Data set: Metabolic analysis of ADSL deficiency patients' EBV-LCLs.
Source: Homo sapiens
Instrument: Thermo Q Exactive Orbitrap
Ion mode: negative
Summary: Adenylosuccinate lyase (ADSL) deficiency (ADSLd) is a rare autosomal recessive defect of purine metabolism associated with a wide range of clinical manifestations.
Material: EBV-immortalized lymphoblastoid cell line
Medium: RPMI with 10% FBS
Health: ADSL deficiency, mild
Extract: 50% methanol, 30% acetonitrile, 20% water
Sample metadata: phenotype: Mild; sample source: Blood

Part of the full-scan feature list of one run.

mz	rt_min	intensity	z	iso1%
114.938	18.91	7.0e4	-	-
101.024	18.93	3.0e5	-	-
196.936	18.93	9.1e4	-	-
272.883	18.93	6.6e4	-	-
99.009	18.95	4.9e4	-	-
80.917	18.99	2.3e5	-	-
76.970	18.99	1.7e5	-	-
115.004	18.99	5.7e4	-	-
232.925	18.99	4.8e4	-	-
105.936	19.03	4.2e5	-	-
125.900	19.08	1.4e5	-	-
291.896	19.08	1.1e5	-	-
417.856	19.08	7.1e4	-	-
370.873	19.08	6.2e4	-	-
262.908	19.10	2.2e5	-	-
394.851	19.10	1.8e5	-	-
344.877	19.10	1.3e5	-	-
434.844	19.10	9.9e4	-	-
311.892	19.10	9.1e4	-	-
397.860	19.10	7.9e4	-	-
436.845	19.10	5.8e4	-	-
115.004	19.12	5.2e4	-	-
200.957	19.16	6.8e4	-	-
200.933	19.16	4.8e4	-	-
96.960	19.18	9.2e4	-	-
264.908	19.18	7.2e4	-	-
361.865	19.23	4.8e4	-	-
138.020	19.29	6.3e5	-	-
115.004	19.29	5.1e4	-	-
192.911	19.31	5.4e4	-	-
80.917	19.33	2.6e5	-	-
125.900	19.33	1.1e5	-	-
105.936	19.35	4.0e5	-	-
91.040	19.35	3.2e5	-	-
174.947	19.35	4.9e4	-	-
78.959	19.40	1.1e5	-	-
101.024	19.42	3.4e5	-	-
224.916	19.44	9.7e4	-	-
115.004	19.44	6.7e4	-	-
500.815	19.50	7.4e4	-	-
219.186	19.52	8.8e4	-	-
219.167	19.57	8.5e4	-	-
341.869	19.61	6.0e4	-	-
130.964	19.61	4.8e4	-	-
101.024	19.63	3.7e5	-	-
146.966	19.63	3.0e5	-	-
105.936	19.67	4.2e5	-	-
114.938	19.72	8.6e4	-	-
125.900	19.74	1.3e5	-	-
180.958	19.78	9.5e4	-	-
125.900	19.80	9.9e4	-	-
222.915	19.86	2.9e5	-	-
125.900	19.99	8.3e4	-	-
255.901	19.99	7.4e4	-	-
101.024	20.06	3.7e5	-	-
121.030	20.08	6.3e5	-	-
105.936	20.16	3.5e5	-	-
114.938	20.16	8.4e4	-	-
118.009	20.23	6.5e4	-	-
125.900	20.25	9.6e4	-	-
256.891	20.29	6.2e4	-	-
235.905	20.29	4.8e4	-	-
101.024	20.33	3.3e5	-	-
266.929	20.33	5.6e4	-	-
156.943	20.35	6.1e5	-	-
134.961	20.35	2.6e5	-	-
74.994	20.35	1.9e5	-	-
308.883	20.40	5.7e4	-	-
122.994	20.42	6.0e4	-	-
152.927	20.42	5.1e4	-	-
120.972	20.46	3.2e5	-	-
90.028	20.46	5.2e4	-	-
101.024	20.52	3.3e5	-	-
172.970	20.52	1.3e5	-	-
125.900	20.52	1.1e5	-	-
114.938	20.52	7.3e4	-	-
87.020	20.55	5.1e4	-	-
193.072	20.57	9.7e4	-	-
105.936	20.59	3.4e5	-	-
91.040	20.59	3.2e5	-	-
175.061	20.59	1.7e5	-	-
168.961	20.59	5.9e4	-	-
125.900	20.61	1.1e5	-	-
191.056	20.61	6.9e4	-	-
147.030	20.65	1.4e5	-	-
114.938	20.65	6.8e4	-	-
187.098	20.65	6.4e4	-	-
114.952	20.65	6.2e4	-	-
125.900	20.67	1.3e5	-	-
191.020	20.69	1.8e5	-	-
114.938	20.72	8.1e4	-	-
84.009	20.74	6.5e5	-	-
73.030	20.74	3.6e5	-	-
133.014	20.74	4.9e4	-	-
188.093	20.76	7.7e4	-	-
170.102	20.84	9.5e4	-	-
156.943	20.86	5.8e5	-	-
288.887	20.86	9.0e4	-	-
246.930	20.86	7.3e4	-	-
164.939	20.86	4.8e4	-	-
235.905	20.86	4.8e4	-	-
94.964	20.89	7.5e4	-	-
279.233	20.97	6.2e4	-	-
195.906	21.06	3.5e5	-	-
123.946	21.06	1.4e5	-	-
192.911	21.06	1.2e5	-	-
114.934	21.06	1.1e5	-	-
196.903	21.06	8.1e4	-	-
200.986	21.06	7.2e4	-	-
105.936	21.08	5.0e5	-	-
125.900	21.10	1.3e5	-	-
190.016	21.16	7.5e4	-	-
219.186	21.18	8.4e4	-	-
219.209	21.20	4.9e4	-	-
219.186	21.23	9.7e4	-	-
235.122	21.25	5.7e4	-	-
78.919	21.27	3.7e5	-	-
143.916	21.27	2.9e5	-	-
117.929	21.27	2.4e5	-	-
99.926	21.27	1.4e5	-	-
114.934	21.27	9.4e4	-	-
76.970	21.29	1.7e5	-	-
125.900	21.31	1.5e5	-	-
78.919	21.40	3.3e5	-	-
272.883	21.40	1.6e5	-	-
114.934	21.40	8.3e4	-	-
125.900	21.44	1.6e5	-	-
219.186	21.46	8.3e4	-	-
80.917	21.52	3.8e5	-	-
98.025	21.59	4.0e5	-	-
78.919	21.59	3.1e5	-	-
219.186	21.59	1.0e5	-	-
171.969	21.61	4.9e4	-	-
330.881	21.63	5.6e4	-	-
125.900	21.65	1.8e5	-	-
125.900	21.76	2.0e5	-	-
76.970	21.76	1.7e5	-	-
337.906	21.76	6.7e4	-	-
78.919	21.78	3.2e5	-	-
226.761	21.84	7.8e4	-	-
203.941	21.84	4.8e4	-	-
224.884	21.84	4.8e4	-	-
118.918	21.89	5.4e4	-	-
436.845	21.89	4.9e4	-	-
73.030	21.99	4.0e5	1	7
219.186	21.99	8.3e4	-	-
219.167	22.01	8.4e4	-	-
80.917	22.03	3.3e5	-	-
125.900	22.10	1.7e5	-	-
78.919	22.21	3.2e5	-	-
219.186	22.25	9.4e4	-	-
99.926	22.27	7.6e4	-	-
417.856	22.27	5.5e4	-	-
219.210	22.27	5.4e4	-	-
344.877	22.35	8.9e4	-	-
217.836	22.35	5.5e4	-	-
125.900	22.37	2.0e5	-	-
219.167	22.37	9.2e4	-	-
397.860	22.37	6.8e4	-	-
96.970	22.40	6.3e5	-	-
272.883	22.46	1.0e5	-	-
192.911	22.46	5.1e4	-	-
98.025	22.50	3.8e5	-	-
73.030	22.54	4.0e5	-	-
219.141	22.59	5.4e4	-	-
98.025	22.63	3.8e5	-	-
96.970	22.65	6.3e5	-	-
219.186	22.65	9.0e4	-	-
125.900	22.69	2.1e5	-	-
364.874	22.69	7.7e4	-	-
450.842	22.71	4.9e4	-	-
308.883	22.74	5.4e4	-	-
114.936	22.78	9.6e4	-	-
417.856	22.82	5.9e4	-	-
219.190	22.95	4.9e4	-	-
73.030	22.97	4.2e5	-	-
96.970	22.99	5.8e5	-	-
219.167	22.99	8.2e4	-	-
80.965	23.01	2.8e5	-	-
125.900	23.01	2.0e5	-	-
98.025	23.05	3.5e5	-	-
80.917	23.10	2.8e5	-	-
219.164	23.14	1.1e5	-	-
125.900	23.16	2.2e5	-	-
219.140	23.20	4.8e4	-	-
114.056	23.24	3.2e5	-	-
195.906	23.24	2.5e5	-	-
143.916	23.24	1.9e5	-	-
272.883	23.24	1.7e5	-	-
117.929	23.24	1.6e5	-	-
114.936	23.29	7.7e4	-	-
219.186	23.31	1.0e5	-	-
219.143	23.39	5.7e4	-	-
78.919	23.44	2.6e5	-	-
114.936	23.44	9.9e4	-	-
125.900	23.52	1.9e5	-	-
73.030	23.58	4.0e5	-	-
219.167	23.60	1.1e5	-	-
125.900	23.67	2.0e5	-	-
96.970	23.73	4.8e5	-	-
78.919	23.73	2.6e5	-	-
94.993	23.73	1.2e5	-	-
219.161	23.73	5.0e4	-	-
125.900	23.77	2.0e5	-	-
123.902	23.82	6.0e5	-	-
96.970	23.82	5.1e5	-	-
144.975	23.88	6.3e5	-	-
114.936	23.88	8.8e4	-	-
73.030	23.94	4.4e5	-	-
90.971	23.97	5.5e5	-	-
143.916	23.97	1.2e5	-	-
125.900	23.99	1.8e5	-	-
142.051	23.99	1.1e5	-	-
114.936	24.01	8.1e4	-	-
373.885	24.05	5.9e4	-	-
96.970	24.09	4.8e5	-	-
142.051	24.09	1.1e5	-	-
114.936	24.09	9.1e4	-	-
98.025	24.14	3.8e5	-	-
125.900	24.14	1.8e5	-	-
80.917	24.26	2.6e5	-	-
125.900	24.26	2.0e5	-	-
102.056	24.28	6.0e5	-	-
143.916	24.30	7.5e4	-	-
144.975	24.37	6.0e5	-	-
125.900	24.39	2.0e5	-	-
102.056	24.41	5.8e5	-	-
90.971	24.43	4.7e5	-	-
103.999	24.43	3.4e5	-	-
219.143	24.45	7.3e4	-	-
114.936	24.49	8.4e4	-	-
73.030	24.56	4.5e5	-	-
219.190	24.58	5.2e4	-	-
219.211	24.60	5.1e4	-	-
90.971	24.69	4.5e5	-	-
114.936	24.71	9.2e4	-	-
73.030	24.73	4.2e5	-	-
103.999	24.73	3.6e5	-	-
125.900	24.73	2.0e5	-	-
195.906	24.77	1.8e5	-	-
143.916	24.77	1.0e5	-	-
272.883	24.77	9.9e4	-	-
117.929	24.83	1.1e5	-	-
103.999	24.85	3.6e5	-	-
